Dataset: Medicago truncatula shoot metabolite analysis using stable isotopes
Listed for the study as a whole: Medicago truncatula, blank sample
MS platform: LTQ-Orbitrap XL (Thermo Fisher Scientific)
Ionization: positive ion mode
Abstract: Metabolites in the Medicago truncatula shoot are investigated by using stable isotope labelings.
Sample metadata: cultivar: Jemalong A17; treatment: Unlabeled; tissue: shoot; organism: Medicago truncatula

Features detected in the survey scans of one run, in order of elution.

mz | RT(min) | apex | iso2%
512.204 | 21.93 | 1.3e5 | -
219.102 | 21.93 | 1.2e5 | -
453.138 | 21.93 | 1.0e5 | -
374.229 | 21.96 | 5.0e5 | -
218.103 | 21.96 | 3.2e5 | -
576.266 | 21.96 | 2.5e5 | -
530.215 | 21.96 | 2.4e5 | -
540.245 | 21.96 | 2.4e5 | -
397.187 | 21.96 | 1.6e5 | -
888.352 | 21.96 | 1.5e5 | -
523.146 | 21.96 | 1.4e5 | -
216.065 | 22.00 | 3.8e5 | -
231.050 | 22.00 | 2.5e5 | -
431.123 | 22.00 | 2.1e5 | -
884.414 | 22.00 | 1.8e5 | -
357.155 | 22.00 | 1.2e5 | -
405.130 | 22.00 | 1.1e5 | -
105.018 | 22.00 | 1.1e5 | -
127.112 | 22.00 | 1.1e5 | -
536.271 | 22.03 | 2.0e5 | -
450.162 | 22.07 | 2.9e5 | -
323.088 | 22.07 | 2.4e5 | -
433.135 | 22.07 | 1.7e5 | -
478.193 | 22.07 | 1.4e5 | -
274.069 | 22.14 | 4.4e5 | -
212.119 | 22.14 | 3.5e5 | -
297.145 | 22.14 | 3.1e5 | -
495.185 | 22.14 | 2.9e5 | -
518.261 | 22.14 | 2.8e5 | -
104.034 | 22.14 | 1.5e5 | -
234.077 | 22.14 | 1.4e5 | -
629.243 | 22.17 | 6.3e5 | -
475.218 | 22.17 | 5.5e5 | -
652.319 | 22.17 | 5.1e5 | -
556.261 | 22.17 | 4.9e5 | -
490.229 | 22.17 | 4.3e5 | -
365.085 | 22.17 | 3.4e5 | -
207.138 | 22.17 | 3.0e5 | -
211.542 | 22.17 | 2.8e5 | -
966.383 | 22.17 | 2.7e5 | -
521.224 | 22.17 | 2.6e5 | -
388.161 | 22.17 | 2.2e5 | -
469.265 | 22.17 | 2.0e5 | -
439.197 | 22.17 | 1.8e5 | -
561.217 | 22.17 | 1.8e5 | -
539.235 | 22.17 | 1.7e5 | -
290.197 | 22.17 | 1.7e5 | -
323.107 | 22.17 | 1.4e5 | -
191.143 | 22.17 | 1.4e5 | -
847.374 | 22.17 | 1.3e5 | -
438.198 | 22.17 | 1.2e5 | -
589.250 | 22.17 | 1.1e5 | -
558.277 | 22.20 | 1.1e5 | -
384.187 | 22.24 | 4.6e5 | -
289.165 | 22.24 | 4.2e5 | -
526.219 | 22.24 | 3.0e5 | -
349.150 | 22.24 | 2.6e5 | -
412.219 | 22.24 | 1.8e5 | -
389.143 | 22.24 | 1.6e5 | -
436.182 | 22.24 | 1.6e5 | -
496.276 | 22.24 | 1.4e5 | -
451.218 | 22.24 | 1.4e5 | -
431.156 | 22.24 | 1.3e5 | -
381.249 | 22.24 | 1.1e5 | -
367.161 | 22.24 | 1.1e5 | -
423.163 | 22.27 | 4.9e5 | -
401.181 | 22.27 | 3.3e5 | -
439.128 | 22.27 | 2.8e5 | -
506.224 | 22.27 | 2.8e5 | -
446.239 | 22.27 | 2.7e5 | -
665.283 | 22.27 | 2.3e5 | -
402.140 | 22.27 | 2.0e5 | -
448.182 | 22.27 | 2.0e5 | -
175.039 | 22.27 | 1.4e5 | -
690.208 | 22.27 | 1.4e5 | -
503.167 | 22.27 | 1.3e5 | -
485.134 | 22.27 | 1.3e5 | -
134.045 | 22.27 | 1.2e5 | -
421.125 | 22.27 | 1.1e5 | -
336.040 | 22.27 | 1.1e5 | -
471.187 | 22.27 | 1.1e5 | -
186.547 | 22.27 | 9.8e4 | -
342.213 | 22.31 | 2.6e5 | -
347.168 | 22.31 | 2.2e5 | -
166.034 | 22.31 | 1.2e5 | -
404.156 | 22.31 | 1.1e5 | -
296.051 | 22.31 | 1.0e5 | -
364.197 | 22.34 | 4.8e5 | -
651.267 | 22.34 | 2.6e5 | -
572.225 | 22.34 | 2.6e5 | -
369.153 | 22.34 | 1.6e5 | -
392.229 | 22.34 | 1.5e5 | -
163.133 | 22.34 | 1.4e5 | -
582.231 | 22.34 | 1.0e5 | -
185.118 | 22.34 | 1.0e5 | -
572.189 | 22.37 | 6.8e5 | -
182.082 | 22.37 | 6.7e5 | -
303.134 | 22.37 | 4.8e5 | -
417.119 | 22.37 | 1.4e5 | -
338.172 | 22.37 | 1.0e5 | -
343.127 | 22.40 | 5.7e5 | -
200.563 | 22.40 | 1.6e5 | -
376.180 | 22.40 | 1.5e5 | -
405.151 | 22.44 | 4.6e5 | -
512.204 | 22.44 | 2.9e5 | -
410.107 | 22.44 | 1.9e5 | -
184.097 | 22.44 | 1.5e5 | -
469.265 | 22.44 | 1.1e5 | -
549.125 | 22.47 | 4.4e5 | -
374.145 | 22.47 | 2.3e5 | -
683.294 | 22.47 | 1.3e5 | -
370.114 | 22.47 | 1.1e5 | -
361.140 | 22.47 | 1.1e5 | -
329.160 | 22.50 | 2.4e5 | -
452.214 | 22.50 | 2.0e5 | -
318.192 | 22.50 | 1.9e5 | -
629.243 | 22.50 | 1.6e5 | -
445.171 | 22.50 | 1.3e5 | -
462.198 | 22.50 | 1.3e5 | -
652.319 | 22.50 | 9.6e4 | -
408.187 | 22.54 | 4.7e5 | -
621.238 | 22.58 | 3.3e5 | -
546.209 | 22.58 | 3.0e5 | -
644.314 | 22.58 | 2.5e5 | -
355.139 | 22.58 | 1.9e5 | -
418.172 | 22.58 | 1.8e5 | -
413.143 | 22.58 | 1.6e5 | -
319.105 | 22.58 | 1.6e5 | -
698.288 | 22.58 | 1.6e5 | -
471.136 | 22.58 | 1.5e5 | -
339.093 | 22.58 | 1.5e5 | -
436.219 | 22.58 | 1.4e5 | -
519.318 | 22.58 | 1.2e5 | -
475.218 | 22.61 | 4.1e5 | -
457.208 | 22.61 | 3.7e5 | -
497.200 | 22.61 | 3.3e5 | -
520.276 | 22.61 | 2.5e5 | -
572.189 | 22.65 | 1.4e5 | -
857.418 | 22.65 | 1.2e5 | -
514.220 | 22.65 | 1.1e5 | -
271.102 | 22.68 | 4.6e5 | -
469.183 | 22.68 | 3.3e5 | -
486.209 | 22.68 | 2.8e5 | -
371.207 | 22.68 | 2.5e5 | -
538.229 | 22.68 | 2.3e5 | -
420.224 | 22.68 | 1.4e5 | -
587.202 | 22.68 | 1.1e5 | -
277.119 | 22.68 | 1.1e5 | -
125.986 | 22.72 | 2.3e5 | -
544.230 | 22.72 | 1.8e5 | -
553.204 | 22.72 | 1.7e5 | -
990.492 | 22.72 | 1.2e5 | -
147.138 | 22.72 | 1.0e5 | -
428.214 | 22.72 | 9.7e4 | -
476.192 | 22.75 | 6.8e5 | -
314.139 | 22.75 | 5.2e5 | -
521.250 | 22.75 | 4.1e5 | -
576.324 | 22.75 | 2.0e5 | -
498.175 | 22.75 | 1.9e5 | -
244.118 | 22.75 | 1.6e5 | -
594.256 | 22.75 | 1.3e5 | -
493.219 | 22.75 | 1.3e5 | -
305.077 | 22.75 | 1.3e5 | -
184.003 | 22.75 | 9.7e4 | -
450.198 | 22.79 | 3.3e5 | -
367.151 | 22.79 | 1.5e5 | -
373.150 | 22.79 | 1.2e5 | -
415.161 | 22.79 | 1.1e5 | -
473.203 | 22.82 | 5.7e5 | -
217.073 | 22.82 | 3.8e5 | -
634.308 | 22.82 | 2.9e5 | -
433.139 | 22.82 | 1.6e5 | -
478.229 | 22.82 | 1.4e5 | -
579.136 | 22.82 | 1.3e5 | -
603.230 | 22.86 | 4.6e5 | -
714.335 | 22.86 | 3.5e5 | -
858.450 | 22.86 | 2.4e5 | -
698.288 | 22.86 | 1.6e5 | -
679.370 | 22.86 | 1.5e5 | -
806.403 | 22.86 | 1.5e5 | -
697.308 | 22.86 | 1.1e5 | -
517.317 | 22.86 | 1.1e5 | -
715.328 | 22.86 | 1.1e5 | -
249.061 | 22.89 | 4.0e5 | -
366.203 | 22.89 | 2.7e5 | -
872.429 | 22.89 | 2.1e5 | -
343.127 | 22.89 | 2.1e5 | -
231.050 | 22.89 | 1.9e5 | -
182.082 | 22.89 | 1.6e5 | -
371.207 | 22.89 | 1.5e5 | -
455.192 | 22.89 | 1.3e5 | -
786.304 | 22.89 | 1.1e5 | -
461.109 | 22.89 | 1.1e5 | -
303.134 | 22.89 | 1.0e5 | -
198.036 | 22.89 | 9.8e4 | -
354.177 | 22.92 | 4.7e5 | -
379.101 | 22.92 | 4.3e5 | -
402.177 | 22.92 | 3.9e5 | -
389.143 | 22.92 | 3.1e5 | -
223.571 | 22.92 | 1.2e5 | -
